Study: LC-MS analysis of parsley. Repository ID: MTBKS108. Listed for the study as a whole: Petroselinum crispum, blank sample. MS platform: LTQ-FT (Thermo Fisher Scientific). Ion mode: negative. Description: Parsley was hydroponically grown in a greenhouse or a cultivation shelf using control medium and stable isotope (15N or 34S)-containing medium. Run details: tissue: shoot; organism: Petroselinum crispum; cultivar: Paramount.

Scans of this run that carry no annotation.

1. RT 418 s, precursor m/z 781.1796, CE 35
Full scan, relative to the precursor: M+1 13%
737.287	999
682.993	79
758.022	65
734.701	63
716.954	49

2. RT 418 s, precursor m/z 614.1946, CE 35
591.713	999
579.497	238
569.904	230
540.443	159
468.121	142
305.947	106
364.809	99
525.747	85
567.790	83
557.638	74
277.873	57
534.431	54
570.652	37
509.298	26

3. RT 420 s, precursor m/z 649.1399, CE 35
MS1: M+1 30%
605.327	999
602.984	46
269.124	27
626.119	25
630.698	23

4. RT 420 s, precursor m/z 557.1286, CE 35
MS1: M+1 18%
513.187	999
349.144	40
510.594	25
533.527	25
495.015	23

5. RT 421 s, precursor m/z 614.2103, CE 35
524.077	999
590.741	904
551.550	704
268.928	616
568.819	322
568.032	298
542.205	258
583.683	162
495.530	147
466.756	146
524.928	78
526.083	77

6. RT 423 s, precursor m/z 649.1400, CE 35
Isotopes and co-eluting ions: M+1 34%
605.282	999
626.504	65
517.061	56
583.125	43
625.444	35
586.554	30
603.146	29
269.319	27
502.724	22

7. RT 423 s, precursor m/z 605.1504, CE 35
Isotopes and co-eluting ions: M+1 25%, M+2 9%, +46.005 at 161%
269.125	999
563.233	448
545.277	347
473.176	279
443.277	48
311.154	37
595.088	25

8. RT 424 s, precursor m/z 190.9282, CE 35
146.881	999

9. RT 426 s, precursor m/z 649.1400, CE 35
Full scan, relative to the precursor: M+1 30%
605.315	999
269.224	29
586.811	24

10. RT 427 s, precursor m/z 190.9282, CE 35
146.884	999

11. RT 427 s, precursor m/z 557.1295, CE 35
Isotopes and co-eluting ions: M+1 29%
513.147	999
513.893	56
522.766	42
511.712	38
471.008	36
494.976	31
163.201	27
528.641	24
484.836	24
269.151	21
523.730	20

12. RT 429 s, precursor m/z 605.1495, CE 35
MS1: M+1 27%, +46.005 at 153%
269.092	999
563.265	833
473.245	454
545.271	446
311.118	110
455.220	75
443.318	59
559.004	41
581.935	31
543.705	27

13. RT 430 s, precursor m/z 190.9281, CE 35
146.856	999

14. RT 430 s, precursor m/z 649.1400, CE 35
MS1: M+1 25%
606.279	999
605.238	346
636.136	115
270.276	66
585.965	50
603.895	42
503.995	29
308.042	21

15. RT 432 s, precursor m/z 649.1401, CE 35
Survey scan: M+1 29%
607.255	999
605.506	867
540.812	360
493.110	349
607.863	291
584.144	257
589.328	238
627.913	234
420.902	135
604.709	118
563.687	109
341.189	97

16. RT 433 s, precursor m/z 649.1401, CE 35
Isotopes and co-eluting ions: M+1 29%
606.263	999
627.213	154
603.967	147
621.238	93
576.708	78
590.329	63
618.314	62
482.275	45
516.788	42
571.172	37

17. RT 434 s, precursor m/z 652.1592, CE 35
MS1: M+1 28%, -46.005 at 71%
579.062	999
606.907	972
629.007	667
511.622	483
608.453	341
637.648	254
633.690	227
563.875	177
561.776	149
524.950	115
568.529	97
589.802	86
506.860	80
616.576	68
606.010	47
522.532	43

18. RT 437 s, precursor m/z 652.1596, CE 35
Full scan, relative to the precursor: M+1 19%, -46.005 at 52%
643.594	999
607.902	713
633.732	475
629.321	406
509.036	305
607.136	263
628.552	250
578.860	161
563.728	95
506.244	88
608.648	72

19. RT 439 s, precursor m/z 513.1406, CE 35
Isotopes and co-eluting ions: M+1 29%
349.296	999
163.015	716
469.126	596
494.717	290
466.980	241
503.748	117
422.796	88
424.735	79
413.003	72
367.010	64
158.841	46
239.154	29

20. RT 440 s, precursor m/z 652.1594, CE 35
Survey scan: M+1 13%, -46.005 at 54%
606.074	999
608.372	423
620.488	315
624.553	293
633.860	254
421.788	167
632.070	163
578.962	128
521.672	111
577.670	98
604.929	82
633.211	77
534.829	51
607.068	39

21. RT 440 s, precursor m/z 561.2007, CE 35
514.693	999
518.745	659
517.206	558
551.167	548
389.037	522
470.715	511
415.228	487
471.490	460
538.709	424
486.556	377
353.251	331
510.883	327
503.852	272
489.435	252
543.489	161
310.848	155

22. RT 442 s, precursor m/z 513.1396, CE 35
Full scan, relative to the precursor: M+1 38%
349.139	999
469.267	553
481.104	131
424.977	89
494.820	48
470.085	44
427.368	41
466.906	40
384.101	26
422.759	22
289.301	22

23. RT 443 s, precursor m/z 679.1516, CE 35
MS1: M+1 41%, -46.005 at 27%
635.400	999
655.698	217
632.936	96
633.672	63
379.192	58
587.941	53
563.371	33
299.112	29
471.526	23

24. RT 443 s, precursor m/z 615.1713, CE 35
471.265	999
469.227	890
527.439	446
427.301	439
451.155	404
525.956	298
307.191	269
469.937	229
513.328	212
553.459	203
596.555	196
571.600	177
509.252	172
531.826	158
481.697	154
540.759	131
425.088	125
335.768	123
572.535	123
570.467	120
591.833	95
307.991	90
568.959	89
473.361	74
587.582	40
389.127	32

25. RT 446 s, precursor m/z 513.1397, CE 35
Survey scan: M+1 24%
349.203	999
469.029	352
163.033	345
500.542	163
466.798	136
426.809	135
476.750	101
425.123	93
467.534	65
470.963	55
351.388	40
187.030	40
423.051	40
325.134	38
469.751	35
497.920	29
496.662	28
358.863	25
487.841	24
494.944	24
439.046	23

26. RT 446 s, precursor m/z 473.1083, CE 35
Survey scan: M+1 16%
269.075	999
268.151	391
270.141	156
426.994	92
413.218	55
429.458	42
311.358	36
308.210	33
341.240	31
449.345	25
427.920	25
437.183	23

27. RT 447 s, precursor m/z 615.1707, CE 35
568.703	999
469.157	946
471.288	608
525.905	432
325.291	356
469.863	282
513.253	255
307.853	244
349.229	220
584.309	194
425.131	193
593.762	187
453.075	182
599.370	166
233.158	150
597.190	142
572.297	141
479.012	124
427.014	120
592.795	112
570.932	84
243.127	83
468.485	78
435.920	73
553.004	54
367.754	42
509.244	27

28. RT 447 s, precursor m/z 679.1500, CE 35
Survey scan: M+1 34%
634.806	999
635.433	947
563.204	279
633.015	217
660.407	146
617.730	71
409.271	69
651.465	49
599.870	48
611.456	44
661.789	31
589.682	21

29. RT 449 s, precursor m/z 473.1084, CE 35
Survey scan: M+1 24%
269.139	999
268.017	387
413.214	221
270.039	118
311.197	105
426.855	70
283.185	53
414.331	27
335.293	25
428.927	25

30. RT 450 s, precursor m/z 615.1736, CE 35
471.249	999
469.168	535
509.144	295
427.266	230
307.235	223
569.247	161
395.373	145
349.231	138
547.010	137
367.077	120
325.076	74
307.920	64
450.928	61
524.970	50
526.042	42
571.554	34

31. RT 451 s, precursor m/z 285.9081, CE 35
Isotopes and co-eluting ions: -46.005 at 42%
239.948	999
241.964	82
212.267	47
198.000	45

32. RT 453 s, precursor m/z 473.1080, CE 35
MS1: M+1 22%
269.117	999
268.178	345
428.919	106
310.975	97
413.192	78
270.216	75
445.688	49
417.214	38
415.715	35
454.935	34
444.660	33
380.188	29
426.943	23
341.238	22

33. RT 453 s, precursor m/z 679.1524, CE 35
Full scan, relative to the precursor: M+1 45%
635.103	999
635.745	151
656.802	132
414.969	101
670.254	91
408.104	65
615.123	56
632.846	46
268.971	44
562.824	39
661.058	35

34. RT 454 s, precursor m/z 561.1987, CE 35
530.434	999
529.168	526
542.963	367
498.956	366
483.406	350
516.662	282
470.673	263
473.547	205
515.084	204
289.056	127
517.841	127
291.035	85
497.806	84
514.369	41

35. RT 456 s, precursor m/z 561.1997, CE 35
420.508	999
516.928	670
514.910	497
470.546	485
517.849	297
544.123	222
414.939	86
486.793	86
416.095	76

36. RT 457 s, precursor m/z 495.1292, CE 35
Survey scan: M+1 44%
476.783	999
432.163	959
433.122	775
431.228	634
420.904	589
472.801	576
448.857	543
413.361	384
405.175	350
471.886	296
158.836	263
350.753	234
464.884	227
307.881	158
409.161	152
408.203	142
389.719	124
163.052	68

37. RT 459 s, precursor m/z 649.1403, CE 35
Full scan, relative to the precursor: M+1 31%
605.326	999
626.261	99
613.096	71
558.739	56
612.378	50
560.681	50
575.172	45
341.370	45
640.593	38
603.223	34
571.143	34
602.504	32
625.646	32
547.444	29
634.152	27

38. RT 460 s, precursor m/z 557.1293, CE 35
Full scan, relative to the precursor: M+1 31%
513.216	999
533.577	46

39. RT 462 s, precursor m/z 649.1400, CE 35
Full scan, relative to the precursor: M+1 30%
605.196	999
616.998	102
602.833	96
269.060	79
565.325	43
487.290	30
625.880	24
558.831	20

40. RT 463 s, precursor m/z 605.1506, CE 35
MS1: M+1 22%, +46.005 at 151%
269.073	999
563.282	646
545.309	370
473.202	320
455.307	47
311.004	45
443.233	39
270.021	22
383.384	22

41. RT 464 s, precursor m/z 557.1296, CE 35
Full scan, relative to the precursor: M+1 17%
513.201	999
510.899	59
485.206	54
494.655	53
469.258	41
528.407	34
471.514	29
349.327	25

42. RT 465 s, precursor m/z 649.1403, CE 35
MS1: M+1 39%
605.264	999
630.932	61
626.308	36
583.599	27
588.392	23

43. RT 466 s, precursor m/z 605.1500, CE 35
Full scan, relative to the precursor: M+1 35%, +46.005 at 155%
269.159	999
563.372	512
473.238	399
545.251	323
443.193	51
310.976	41
562.748	32
558.722	27
270.143	20

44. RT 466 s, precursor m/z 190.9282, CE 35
146.864	999

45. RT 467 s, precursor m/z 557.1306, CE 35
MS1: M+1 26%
513.232	999
511.019	56
466.987	40
471.244	29
529.950	25

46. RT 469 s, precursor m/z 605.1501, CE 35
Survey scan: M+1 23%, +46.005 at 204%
269.032	999
563.372	441
545.304	374
473.277	320
311.115	66
443.270	51
581.827	33
552.687	23
516.847	21

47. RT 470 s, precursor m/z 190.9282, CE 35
146.930	999

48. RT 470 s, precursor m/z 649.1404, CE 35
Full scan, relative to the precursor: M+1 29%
606.273	999
604.784	234
588.564	181
560.894	100
631.719	64
463.240	49
626.813	31
603.812	27
577.178	26

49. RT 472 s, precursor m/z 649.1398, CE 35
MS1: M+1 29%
607.155	999
589.611	711
606.243	428
627.928	316
604.900	295
579.024	234
594.092	221
489.164	218
628.668	206
618.675	200
625.771	121
566.700	93
400.851	79
563.277	72

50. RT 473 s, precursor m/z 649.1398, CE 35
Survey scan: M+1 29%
606.486	999
626.867	527
618.189	273
625.870	245
605.248	238
619.706	230
608.484	222
631.828	192
590.456	192
533.708	60
621.526	46
642.471	46
588.313	31

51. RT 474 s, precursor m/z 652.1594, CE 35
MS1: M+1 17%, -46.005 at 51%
616.207	999
629.180	818
404.191	732
578.861	571
608.933	559
606.446	341
605.735	299
341.179	263
607.808	197
486.755	154
505.861	148
